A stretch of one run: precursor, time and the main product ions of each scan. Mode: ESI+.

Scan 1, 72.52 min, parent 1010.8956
peak_mz | Abund
----- | -----
95.084 | 66
97.100 | 22
109.100 | 49
121.099 | 33
123.115 | 25
135.115 | 34
265.249 | 26
601.510 | 69
627.525 | 21
629.541 | 33
683.587 | 22
685.602 | 26
711.618 | 100
713.634 | 85

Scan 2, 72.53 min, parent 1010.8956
peak_mz | Abund
----- | -----
599.632 | 5
601.607 | 23
603.659 | 5
627.634 | 12
629.561 | 11
683.692 | 8
685.723 | 9
687.666 | 9
711.719 | 47
713.766 | 28
975.933 | 10
991.994 | 5
992.921 | 12
993.966 | 100

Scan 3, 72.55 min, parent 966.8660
peak_mz | Abund
----- | -----
598.638 | 9
617.615 | 13
620.779 | 15
625.595 | 13
654.778 | 24
662.670 | 9
679.736 | 9
680.675 | 12
681.660 | 19
682.694 | 11
683.754 | 27
708.739 | 9
711.728 | 10
949.791 | 100

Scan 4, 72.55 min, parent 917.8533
peak_mz | Abund
----- | -----
95.084 | 100
104.112 | 54
121.099 | 59
122.979 | 38
159.953 | 47
184.070 | 64
365.286 | 50
404.935 | 43
469.885 | 44
501.402 | 45
508.986 | 45
618.543 | 84
622.871 | 40
728.742 | 52

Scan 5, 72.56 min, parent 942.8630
peak_mz | Abund
----- | -----
95.084 | 100
97.100 | 42
109.100 | 65
111.115 | 28
121.099 | 35
123.115 | 38
135.115 | 32
149.130 | 23
184.070 | 41
313.264 | 21
602.559 | 19
612.568 | 30
630.584 | 54
686.613 | 42

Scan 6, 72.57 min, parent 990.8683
peak_mz | Abund
----- | -----
95.084 | 38
100.111 | 52
174.816 | 26
193.819 | 29
195.938 | 26
314.895 | 34
361.790 | 28
398.987 | 100
620.956 | 45
638.964 | 69
645.610 | 44
686.614 | 40
688.620 | 41
708.586 | 67

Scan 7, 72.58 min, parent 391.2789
peak_mz | Abund
----- | -----
113.147 | 15
148.965 | 75
167.102 | 19
195.118 | 16
260.961 | 20
273.237 | 7
279.133 | 100
303.377 | 8
342.231 | 6
345.278 | 6
350.325 | 7
373.400 | 31
374.303 | 20
375.034 | 11

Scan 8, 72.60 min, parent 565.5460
peak_mz | Abund
----- | -----
95.084 | 100
97.100 | 72
99.116 | 16
109.100 | 77
111.115 | 34
113.130 | 12
123.115 | 46
137.131 | 20
239.233 | 44
267.264 | 14
282.274 | 27
297.274 | 17
299.302 | 16
310.306 | 33

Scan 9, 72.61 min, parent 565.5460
peak_mz | Abund
----- | -----
113.135 | 12
127.140 | 14
141.125 | 11
155.166 | 26
169.155 | 25
197.216 | 16
211.192 | 10
221.219 | 14
225.272 | 16
263.229 | 18
281.295 | 33
291.363 | 21
297.256 | 41
309.210 | 100

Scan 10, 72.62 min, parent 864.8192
peak_mz | Abund
----- | -----
363.306 | 28
437.495 | 19
454.855 | 18
518.164 | 20
544.539 | 17
557.609 | 100
591.659 | 76
608.821 | 39
707.391 | 21
805.711 | 68
848.766 | 51

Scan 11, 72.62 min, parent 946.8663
peak_mz | Abund
----- | -----
95.084 | 44
97.100 | 26
109.100 | 34
123.115 | 21
563.495 | 35
577.510 | 43
591.525 | 45
605.542 | 27
619.557 | 37
633.572 | 30
645.572 | 24
647.588 | 100
659.587 | 29
673.603 | 67

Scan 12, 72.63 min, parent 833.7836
peak_mz | Abund
----- | -----
97.100 | 6
184.070 | 100
185.074 | 29
186.075 | 21
257.244 | 9
271.258 | 5

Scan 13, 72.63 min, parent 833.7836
peak_mz | Abund
----- | -----
537.542 | 6
549.570 | 6
551.504 | 26
563.581 | 32
565.606 | 15
577.583 | 100
591.715 | 12
605.560 | 5

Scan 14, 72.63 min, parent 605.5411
peak_mz | Abund
----- | -----
93.069 | 19
95.084 | 100
97.100 | 53
107.084 | 14
109.100 | 64
111.115 | 19
121.099 | 37
123.115 | 28
135.115 | 30
137.131 | 9
149.130 | 14
151.146 | 6
265.249 | 5
605.537 | 10

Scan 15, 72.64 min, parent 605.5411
peak_mz | Abund
----- | -----
137.041 | 11
151.183 | 10
165.161 | 10
239.235 | 34
247.183 | 18
265.195 | 100
266.177 | 29
267.214 | 44
275.320 | 14
293.245 | 60
321.282 | 32
323.293 | 9
349.291 | 29
531.571 | 24

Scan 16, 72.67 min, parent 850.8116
peak_mz | Abund
----- | -----
549.800 | 18
551.569 | 33
552.507 | 12
575.498 | 18
576.878 | 20
577.546 | 100
579.630 | 19
598.871 | 9
605.792 | 16
791.741 | 22
800.995 | 10
816.978 | 14
819.202 | 17
833.831 | 17

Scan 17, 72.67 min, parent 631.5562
peak_mz | Abund
----- | -----
93.069 | 17
95.084 | 91
97.100 | 52
107.084 | 16
109.100 | 60
111.115 | 26
121.099 | 48
123.115 | 29
135.115 | 46
137.131 | 12
149.130 | 25
265.249 | 22
293.279 | 23
631.556 | 100

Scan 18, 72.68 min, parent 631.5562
peak_mz | Abund
----- | -----
135.106 | 8
247.192 | 18
265.237 | 78
275.265 | 21
293.268 | 100
301.299 | 7
319.297 | 8
321.254 | 27
341.323 | 12
349.314 | 46
375.348 | 8
539.627 | 7
557.570 | 41
575.615 | 7

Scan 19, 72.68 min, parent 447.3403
peak_mz | Abund
----- | -----
141.130 | 69
148.901 | 10
289.248 | 100
291.260 | 6
307.229 | 20
313.208 | 5
363.340 | 6
364.011 | 5
401.455 | 7
404.386 | 7
417.084 | 8
429.256 | 31
430.381 | 12
431.234 | 8

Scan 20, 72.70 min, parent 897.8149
peak_mz | Abund
----- | -----
95.084 | 11
109.100 | 10
133.099 | 10
184.070 | 22
189.161 | 10
203.176 | 31
217.192 | 23
297.253 | 25
313.269 | 8
315.263 | 100
371.289 | 12
565.546 | 20
641.576 | 9
897.804 | 25

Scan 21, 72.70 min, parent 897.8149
peak_mz | Abund
----- | -----
297.173 | 5
315.213 | 12
371.369 | 5
565.586 | 100
613.598 | 27
627.609 | 9
629.659 | 17
641.611 | 48
655.598 | 17
657.595 | 16
879.864 | 22

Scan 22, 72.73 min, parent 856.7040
peak_mz | Abund
----- | -----
184.099 | 100
565.805 | 24
573.566 | 24
577.621 | 17
582.745 | 9
588.806 | 16
601.692 | 17
641.577 | 8
674.326 | 8
734.514 | 27
772.732 | 11
800.979 | 11
822.608 | 19
835.026 | 16

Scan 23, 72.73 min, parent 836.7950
peak_mz | Abund
----- | -----
310.328 | 45
417.278 | 54
485.076 | 30
490.270 | 97
524.373 | 28
578.536 | 76
579.542 | 100
608.586 | 73
639.781 | 66
647.270 | 28
707.910 | 92
751.852 | 49
801.050 | 63
819.125 | 49

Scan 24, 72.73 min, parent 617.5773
peak_mz | Abund
----- | -----
95.084 | 30
97.100 | 100
107.084 | 4
109.100 | 21
111.115 | 53
121.099 | 11
123.115 | 10
125.131 | 10
135.115 | 10
137.131 | 5
149.131 | 6

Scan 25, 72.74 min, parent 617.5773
peak_mz | Abund
----- | -----
135.126 | 12
149.150 | 13
151.148 | 11
163.097 | 11
191.113 | 14
205.214 | 15
219.236 | 12
247.270 | 12
289.331 | 55
293.341 | 17
307.236 | 100
317.339 | 28
335.275 | 69
599.652 | 12

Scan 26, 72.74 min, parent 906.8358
peak_mz | Abund
----- | -----
95.084 | 12
97.100 | 5
109.100 | 6
121.100 | 4
123.115 | 6
135.115 | 4
184.071 | 100
577.510 | 7
579.522 | 8
605.540 | 20
606.542 | 7
607.555 | 23
633.571 | 15
635.584 | 6

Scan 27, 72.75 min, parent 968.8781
peak_mz | Abund
----- | -----
599.461 | 11
600.740 | 9
620.633 | 9
621.650 | 18
641.652 | 7
647.832 | 5
684.860 | 7
686.786 | 5
857.277 | 5
908.886 | 7
949.419 | 6
950.111 | 10
950.902 | 35
951.989 | 100

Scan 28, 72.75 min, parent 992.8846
peak_mz | Abund
----- | -----
95.084 | 8
314.900 | 16
315.895 | 19
316.899 | 21
398.990 | 74
399.991 | 53
400.991 | 94
538.868 | 11
622.957 | 42
623.950 | 17
640.967 | 100
641.970 | 31
754.427 | 7
816.983 | 11

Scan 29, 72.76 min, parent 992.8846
peak_mz | Abund
----- | -----
625.512 | 29
629.901 | 41
653.160 | 68
656.815 | 30
663.932 | 55
684.725 | 52
709.694 | 100
711.100 | 65
735.227 | 30
737.631 | 55
966.078 | 29
974.210 | 90
975.020 | 60
975.977 | 70

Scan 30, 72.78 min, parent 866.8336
peak_mz | Abund
----- | -----
564.632 | 10
565.616 | 15
566.653 | 37
567.668 | 32
577.907 | 9
579.523 | 12
580.695 | 12
591.637 | 9
592.755 | 64
593.588 | 75
607.589 | 9
621.676 | 8
848.952 | 17
849.934 | 100

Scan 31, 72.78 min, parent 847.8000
peak_mz | Abund
----- | -----
95.084 | 18
97.100 | 60
103.074 | 8
109.100 | 13
111.115 | 34
123.115 | 8
125.130 | 10
184.070 | 100
185.074 | 14
257.244 | 71
285.274 | 88
563.532 | 10
579.527 | 11
591.542 | 17

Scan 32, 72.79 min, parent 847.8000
peak_mz | Abund
----- | -----
537.596 | 11
563.562 | 53
565.618 | 14
577.621 | 4
579.643 | 11
591.613 | 100
619.728 | 5

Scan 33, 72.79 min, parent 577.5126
peak_mz | Abund
----- | -----
93.069 | 9
95.084 | 78
97.100 | 36
109.100 | 54
111.115 | 15
121.099 | 28
123.115 | 25
135.115 | 29
137.130 | 13
149.130 | 16
239.233 | 14
247.238 | 13
265.248 | 24
577.510 | 100

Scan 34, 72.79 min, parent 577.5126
peak_mz | Abund
----- | -----
135.137 | 8
137.178 | 7
153.198 | 8
191.191 | 8
221.247 | 6
239.271 | 37
247.273 | 26
265.267 | 100
266.303 | 6
313.305 | 8
321.309 | 22
322.344 | 6
503.615 | 19
521.736 | 6

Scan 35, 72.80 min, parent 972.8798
peak_mz | Abund
----- | -----
93.069 | 20
95.084 | 100
97.100 | 49
107.084 | 18
109.100 | 68
111.115 | 23
121.099 | 48
123.115 | 36
135.115 | 48
137.131 | 14
149.130 | 22
265.248 | 16
589.510 | 15
673.603 | 32

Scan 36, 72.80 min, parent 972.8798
peak_mz | Abund
----- | -----
575.562 | 20
589.602 | 43
591.562 | 9
603.550 | 24
617.627 | 21
645.711 | 19
659.646 | 27
671.745 | 21
673.645 | 100
675.677 | 19
687.701 | 41
699.695 | 22
701.718 | 20
955.919 | 66

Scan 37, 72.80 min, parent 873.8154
peak_mz | Abund
----- | -----
95.084 | 20
97.100 | 43
109.100 | 18
111.115 | 25
121.100 | 9
123.115 | 8
125.131 | 7
135.115 | 8
149.130 | 8
184.070 | 100
185.074 | 11
257.243 | 19
265.248 | 6
873.810 | 6

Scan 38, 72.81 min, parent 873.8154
peak_mz | Abund
----- | -----
563.585 | 57
577.605 | 7
589.623 | 15
591.612 | 66
603.694 | 7
605.601 | 16
617.643 | 100
619.728 | 6
631.615 | 11
645.700 | 7
856.016 | 4

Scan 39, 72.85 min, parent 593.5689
peak_mz | Abund
----- | -----
95.084 | 49
96.087 | 8
97.100 | 100
98.103 | 32
99.116 | 7
107.084 | 7
109.100 | 34
111.115 | 43
112.118 | 15
121.099 | 18
123.115 | 12
125.131 | 8
135.115 | 16
310.309 | 7

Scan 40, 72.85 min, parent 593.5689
peak_mz | Abund
----- | -----
183.228 | 24
184.227 | 27
253.243 | 34
254.216 | 29
281.328 | 88
282.288 | 43
307.223 | 36
308.268 | 67
309.190 | 77
310.305 | 100
319.319 | 24
324.261 | 42
337.417 | 27
364.373 | 33

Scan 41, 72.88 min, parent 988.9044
peak_mz | Abund
----- | -----
95.084 | 34
97.100 | 19
109.100 | 24
135.115 | 14
265.249 | 19
266.253 | 15
578.515 | 14
603.525 | 19
604.528 | 47
605.531 | 40
687.616 | 21
688.621 | 79
689.625 | 100
715.640 | 14

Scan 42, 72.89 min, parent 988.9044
peak_mz | Abund
----- | -----
578.566 | 10
603.640 | 17
604.574 | 49
605.543 | 35
633.675 | 10
660.749 | 14
661.684 | 12
687.697 | 27
688.674 | 100
689.751 | 91
714.763 | 12
715.726 | 16
970.923 | 23
971.930 | 59

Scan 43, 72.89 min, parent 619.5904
peak_mz | Abund
----- | -----
95.084 | 41
96.087 | 5
97.100 | 100
98.103 | 15
107.084 | 6
109.100 | 27
111.115 | 39
121.100 | 13
123.115 | 11
135.115 | 13
137.130 | 5
619.599 | 5

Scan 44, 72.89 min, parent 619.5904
peak_mz | Abund
----- | -----
191.185 | 19
193.173 | 18
253.293 | 23
263.218 | 25
281.246 | 48
289.360 | 18
293.191 | 24
307.286 | 32
308.298 | 17
336.346 | 29
337.354 | 30
351.375 | 20
363.315 | 100
373.243 | 29

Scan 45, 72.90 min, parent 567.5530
peak_mz | Abund
----- | -----
127.111 | 12
152.176 | 6
183.166 | 13
197.223 | 22
211.185 | 8
237.188 | 9
240.015 | 57
254.263 | 21
255.292 | 16
258.255 | 9
281.270 | 11
298.349 | 15
310.246 | 100
311.307 | 22

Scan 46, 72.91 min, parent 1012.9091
peak_mz | Abund
----- | -----
95.084 | 28
97.100 | 13
109.100 | 20
121.100 | 17
123.115 | 10
135.115 | 15
149.130 | 8
265.249 | 23
603.525 | 52
629.541 | 11
631.557 | 18
685.602 | 20
687.619 | 8
713.634 | 100

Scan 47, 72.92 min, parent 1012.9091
peak_mz | Abund
----- | -----
603.568 | 45
629.616 | 8
631.646 | 17
685.684 | 24
687.697 | 11
713.780 | 100
715.851 | 8
977.883 | 8
994.833 | 5
995.955 | 56

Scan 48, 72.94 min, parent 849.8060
peak_mz | Abund
----- | -----
563.636 | 10
564.612 | 32
565.522 | 40
566.556 | 22
567.546 | 24
578.734 | 5
579.547 | 10
580.757 | 8
581.693 | 12
591.734 | 19
592.614 | 65
593.635 | 100
620.747 | 6
621.780 | 7

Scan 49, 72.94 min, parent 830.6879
peak_mz | Abund
----- | -----
184.007 | 100

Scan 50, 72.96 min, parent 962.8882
peak_mz | Abund
----- | -----
95.084 | 47
97.100 | 24
109.100 | 33
123.115 | 18
265.249 | 20
350.345 | 15
577.510 | 27
578.513 | 76
579.516 | 54
661.598 | 33
662.606 | 81
663.610 | 100
688.620 | 52
689.625 | 78

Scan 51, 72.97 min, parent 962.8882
peak_mz | Abund
----- | -----
577.560 | 28
578.554 | 84
579.576 | 68
606.584 | 22
607.575 | 18
634.607 | 16
635.702 | 14
660.652 | 18
661.662 | 42
662.681 | 100
663.649 | 98
688.652 | 59
689.681 | 71
945.907 | 58

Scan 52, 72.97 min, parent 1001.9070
peak_mz | Abund
----- | -----
263.314 | 33
381.353 | 38
614.783 | 26
632.702 | 50
649.703 | 42
681.803 | 28
763.933 | 25
941.690 | 100
962.998 | 43
965.093 | 40
980.626 | 39
982.974 | 41
983.671 | 32
985.158 | 33

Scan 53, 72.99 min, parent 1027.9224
peak_mz | Abund
----- | -----
448.410 | 13
575.615 | 9
630.827 | 9
658.658 | 18
757.706 | 15
915.218 | 8
937.103 | 10
967.965 | 10
992.941 | 10
995.233 | 8
997.792 | 32
1005.388 | 11
1009.647 | 100
1010.841 | 29

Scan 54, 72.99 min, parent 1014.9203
peak_mz | Abund
----- | -----
95.084 | 50
97.100 | 18
109.100 | 37
135.115 | 19
602.514 | 20
603.519 | 26
604.530 | 32
605.532 | 25
687.608 | 20
713.633 | 26
714.637 | 72
715.640 | 100
716.652 | 22
717.652 | 21

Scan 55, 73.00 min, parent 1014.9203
peak_mz | Abund
----- | -----
602.586 | 13
603.590 | 22
604.563 | 25
605.555 | 15
631.726 | 17
686.714 | 13
687.694 | 12
713.702 | 18
714.761 | 49
715.666 | 61
716.838 | 14
717.792 | 15
996.946 | 22
998.022 | 100

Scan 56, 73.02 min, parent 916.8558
peak_mz | Abund
----- | -----
463.659 | 28
491.494 | 49
563.605 | 65
572.321 | 63
596.380 | 33
629.811 | 65
862.765 | 17
885.052 | 80
899.328 | 27
899.936 | 100
910.384 | 19

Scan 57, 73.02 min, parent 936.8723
peak_mz | Abund
----- | -----
95.084 | 51
97.100 | 28
109.100 | 44
550.485 | 26
578.515 | 50
579.515 | 31
606.544 | 26
607.546 | 29
634.573 | 31
635.581 | 49
636.591 | 83
637.593 | 73
662.606 | 72
663.609 | 100

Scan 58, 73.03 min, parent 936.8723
peak_mz | Abund
----- | -----
550.588 | 38
577.598 | 23
578.569 | 72
579.603 | 64
606.642 | 39
607.529 | 50
634.726 | 40
635.614 | 99
636.685 | 87
637.649 | 100
662.643 | 84
663.689 | 97
691.755 | 34
920.021 | 32

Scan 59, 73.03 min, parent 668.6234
peak_mz | Abund
----- | -----
284.268 | 32
384.361 | 42
400.396 | 30
471.465 | 29
473.420 | 33
478.524 | 28
495.448 | 32
568.555 | 52
622.405 | 30
633.045 | 23
647.799 | 57
648.596 | 52
650.894 | 100
652.723 | 24

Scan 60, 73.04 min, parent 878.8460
peak_mz | Abund
----- | -----
95.084 | 25
97.099 | 13
109.100 | 15
110.103 | 8
121.100 | 9
123.115 | 10
184.070 | 100
185.074 | 10
383.340 | 5
578.513 | 13
580.521 | 5
594.538 | 4
605.552 | 4
606.543 | 7

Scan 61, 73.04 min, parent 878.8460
peak_mz | Abund
----- | -----
284.258 | 8
577.634 | 18
578.622 | 100
579.547 | 55
580.648 | 98
581.677 | 8
597.440 | 11
605.639 | 33
606.666 | 68
634.672 | 13
781.715 | 7
820.707 | 33
861.852 | 12
862.818 | 20

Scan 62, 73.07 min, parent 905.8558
peak_mz | Abund
----- | -----
577.585 | 28
578.602 | 31
580.636 | 6
603.846 | 8
604.578 | 26
605.606 | 42
606.607 | 100
607.534 | 5
631.625 | 9
632.683 | 16
888.931 | 32

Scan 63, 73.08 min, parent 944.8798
peak_mz | Abund
----- | -----
577.649 | 12
578.594 | 26
603.622 | 10
613.693 | 9
614.724 | 13
634.754 | 11
659.581 | 13
660.694 | 12
661.709 | 25
662.755 | 43
687.770 | 40
688.679 | 100
927.002 | 27
927.944 | 43

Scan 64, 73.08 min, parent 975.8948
peak_mz | Abund
----- | -----
95.084 | 65
97.100 | 32
109.100 | 46
111.115 | 26
135.115 | 25
293.222 | 27
311.232 | 97
591.525 | 45
592.528 | 88
675.617 | 50
676.620 | 100
687.618 | 29
688.621 | 68
702.637 | 51

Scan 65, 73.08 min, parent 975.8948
peak_mz | Abund
----- | -----
237.136 | 5
293.155 | 5
311.239 | 18
623.771 | 5
637.261 | 4
641.540 | 5
645.773 | 4
647.692 | 42
648.647 | 8
649.696 | 5
719.704 | 14
812.823 | 4
958.081 | 5
975.907 | 100

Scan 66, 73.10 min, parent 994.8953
peak_mz | Abund
----- | -----
183.072 | 6
314.883 | 16
315.895 | 10
316.898 | 72
358.947 | 7
400.991 | 100
426.939 | 6
540.860 | 13
593.532 | 6
624.959 | 20
642.970 | 34
692.795 | 7
743.711 | 7
981.905 | 6

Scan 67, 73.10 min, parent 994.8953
peak_mz | Abund
----- | -----
611.646 | 5
626.617 | 5
627.621 | 6
645.672 | 11
647.733 | 8
648.723 | 32
649.717 | 22
695.712 | 7
709.728 | 5
710.655 | 6
711.621 | 10
713.754 | 5
977.872 | 100
978.627 | 5

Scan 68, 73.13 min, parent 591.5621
peak_mz | Abund
----- | -----
155.122 | 34
169.111 | 29
253.177 | 22
265.266 | 57
281.207 | 29
291.320 | 29
307.206 | 29
309.282 | 77
317.242 | 19
323.370 | 18
335.339 | 40
533.638 | 21
573.487 | 30
574.485 | 100

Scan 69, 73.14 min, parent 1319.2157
peak_mz | Abund
----- | -----
562.294 | 12
619.494 | 20
657.737 | 30
821.189 | 10
886.861 | 23
904.935 | 14
1063.552 | 28
1158.355 | 35
1206.064 | 20
1211.210 | 11
1242.627 | 16
1258.632 | 29
1302.235 | 100
1303.420 | 17

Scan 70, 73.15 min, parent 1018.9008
peak_mz | Abund
----- | -----
95.084 | 79
97.100 | 96
111.114 | 67
121.100 | 100
174.841 | 77
199.037 | 60
227.834 | 58
245.965 | 74
374.945 | 75
517.707 | 62
518.559 | 57
607.321 | 69
673.537 | 69
974.820 | 65

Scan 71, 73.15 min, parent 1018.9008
peak_mz | Abund
----- | -----
623.525 | 79
624.694 | 37
625.528 | 32
651.698 | 47
707.759 | 25
709.745 | 25
710.642 | 30
712.607 | 25
733.752 | 34
735.839 | 100
736.750 | 59
737.886 | 83
738.777 | 35
1000.707 | 24

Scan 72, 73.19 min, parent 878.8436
peak_mz | Abund
----- | -----
184.090 | 5
537.739 | 5
551.628 | 7
577.649 | 92
578.479 | 7
579.528 | 100
603.732 | 6
604.709 | 16
605.635 | 74
606.288 | 4
805.900 | 4
819.703 | 16
861.789 | 15

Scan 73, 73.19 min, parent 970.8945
peak_mz | Abund
----- | -----
95.084 | 100
97.100 | 64
109.099 | 54
121.099 | 34
123.115 | 30
135.115 | 28
137.131 | 30
184.070 | 41
527.462 | 38
528.481 | 33
546.487 | 61
602.512 | 35
658.610 | 45
917.860 | 34

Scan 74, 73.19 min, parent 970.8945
peak_mz | Abund
----- | -----
601.562 | 60
602.683 | 45
621.728 | 15
630.668 | 11
631.561 | 18
643.535 | 11
685.595 | 10
687.731 | 10
688.870 | 14
713.743 | 25
714.826 | 35
951.979 | 35
953.100 | 46
954.012 | 100

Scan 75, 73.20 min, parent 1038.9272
peak_mz | Abund
----- | -----
627.671 | 18
629.601 | 5
655.660 | 19
687.720 | 10
689.698 | 21
713.654 | 6
715.763 | 14
737.806 | 15
739.798 | 15
741.764 | 7
765.759 | 5
1003.986 | 8
1021.975 | 100

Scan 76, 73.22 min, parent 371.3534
peak_mz | Abund
----- | -----
95.084 | 8
109.100 | 9
110.103 | 6
116.966 | 15
135.115 | 6
136.118 | 9
147.115 | 8
148.118 | 12
150.133 | 7
162.133 | 10
195.033 | 30
260.242 | 7
261.245 | 7
371.353 | 100

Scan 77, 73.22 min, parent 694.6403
peak_mz | Abund
----- | -----
101.036 | 16
128.140 | 17
133.084 | 22
184.070 | 100
282.867 | 17
311.289 | 27
354.419 | 17
370.799 | 16
426.971 | 21
496.953 | 19
502.386 | 17
650.268 | 20
684.562 | 16
692.648 | 20

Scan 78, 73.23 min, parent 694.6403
peak_mz | Abund
----- | -----
307.204 | 16
311.287 | 16
332.089 | 12
356.271 | 11
367.848 | 14
369.435 | 100
391.323 | 16
539.283 | 14
639.569 | 12
663.638 | 12
665.858 | 11
676.957 | 83
677.740 | 70
678.421 | 15

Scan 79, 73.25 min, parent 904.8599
peak_mz | Abund
----- | -----
95.084 | 24
97.100 | 7
109.100 | 16
121.100 | 12
123.115 | 9
135.115 | 13
184.070 | 38
247.238 | 6
265.248 | 21
577.509 | 41
603.525 | 45
604.530 | 8
605.540 | 100
631.555 | 29

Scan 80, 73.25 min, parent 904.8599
peak_mz | Abund
----- | -----
577.585 | 40
579.635 | 5
603.664 | 43
604.673 | 8
605.601 | 100
631.688 | 24
887.961 | 27

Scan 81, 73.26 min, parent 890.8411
peak_mz | Abund
----- | -----
563.595 | 40
577.517 | 66
591.485 | 100
603.588 | 71
605.626 | 48
617.481 | 97
679.466 | 24
734.782 | 25
811.991 | 28
830.514 | 21
844.903 | 25
861.038 | 29
872.589 | 62
873.827 | 52

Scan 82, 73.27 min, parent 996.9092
peak_mz | Abund
----- | -----
612.591 | 5
613.670 | 8
627.541 | 5
646.661 | 5
648.726 | 14
649.723 | 14
675.779 | 5
697.740 | 5
711.812 | 5
714.764 | 4
739.761 | 7
978.055 | 8
978.997 | 22
979.932 | 100

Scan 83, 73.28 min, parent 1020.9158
peak_mz | Abund
----- | -----
650.585 | 8
654.648 | 8
663.836 | 11
665.031 | 7
673.838 | 24
709.510 | 11
721.828 | 8
735.784 | 8
737.850 | 12
738.726 | 9
961.803 | 8
985.956 | 7
1002.379 | 24
1003.876 | 100

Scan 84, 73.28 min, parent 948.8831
peak_mz | Abund
----- | -----
95.084 | 100
97.100 | 43
109.100 | 67
111.115 | 19
121.100 | 31
123.115 | 38
135.115 | 22
137.130 | 19
149.130 | 12
265.248 | 14
563.495 | 25
577.511 | 19
649.604 | 31
675.618 | 33

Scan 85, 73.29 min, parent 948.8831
peak_mz | Abund
----- | -----
549.537 | 23
563.574 | 68
577.562 | 55
591.569 | 31
635.649 | 17
647.743 | 24
649.677 | 100
661.674 | 26
663.690 | 42
675.682 | 98
677.751 | 26
689.742 | 25
703.682 | 18
931.913 | 26

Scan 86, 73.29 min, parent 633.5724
peak_mz | Abund
----- | -----
93.069 | 10
95.084 | 83
97.100 | 52
107.084 | 7
109.100 | 54
111.115 | 25
121.100 | 23
123.115 | 33
135.115 | 25
137.130 | 12
149.130 | 12
265.249 | 8
321.310 | 10
633.571 | 100

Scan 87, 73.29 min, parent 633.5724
peak_mz | Abund
----- | -----
239.213 | 14
247.304 | 11
265.212 | 25
275.324 | 8
293.287 | 20
295.257 | 11
303.283 | 13
321.290 | 100
321.929 | 5
323.326 | 5
349.397 | 22
377.392 | 44
559.626 | 28
577.433 | 6

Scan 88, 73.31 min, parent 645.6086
peak_mz | Abund
----- | -----
95.084 | 29
97.100 | 100
109.100 | 21
111.115 | 52
121.099 | 8
123.115 | 13
125.131 | 12
135.115 | 10
137.130 | 6
149.130 | 5
265.248 | 5
645.609 | 17

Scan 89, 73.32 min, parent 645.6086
peak_mz | Abund
----- | -----
163.066 | 7
177.227 | 5
191.227 | 5
205.184 | 8
219.228 | 6
233.256 | 6
247.296 | 9
307.318 | 30
317.378 | 8
323.261 | 9
335.405 | 8
345.337 | 52
363.337 | 100
627.784 | 9

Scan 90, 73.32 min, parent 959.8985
peak_mz | Abund
----- | -----
577.518 | 13
578.483 | 14
603.669 | 31
604.531 | 13
605.596 | 15
631.663 | 14
632.690 | 42
659.045 | 35
659.823 | 40
660.704 | 88
662.761 | 14
686.721 | 15
941.613 | 13
942.798 | 100

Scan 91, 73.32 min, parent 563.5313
peak_mz | Abund
----- | -----
95.084 | 46
97.100 | 100
107.084 | 7
109.100 | 30
111.115 | 47
121.099 | 20
123.115 | 12
125.131 | 9
135.115 | 14
149.130 | 10
151.145 | 7
247.238 | 8
265.250 | 11
563.534 | 23

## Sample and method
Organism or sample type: Homo sapiens
Mass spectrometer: LTQ Orbitrap Velos
Run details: method: lipidomics LC-MS/MS, positive mode, C18 column, LTQ Orbitrap Velos; material: cultured lung cells, lipid extract; treatment: pandemic H1N1 influenza virus (Cal04); time: 24 h; extract: MPLEx chloroform/methanol, organic phase (lipids); strain: Calu-3
Project: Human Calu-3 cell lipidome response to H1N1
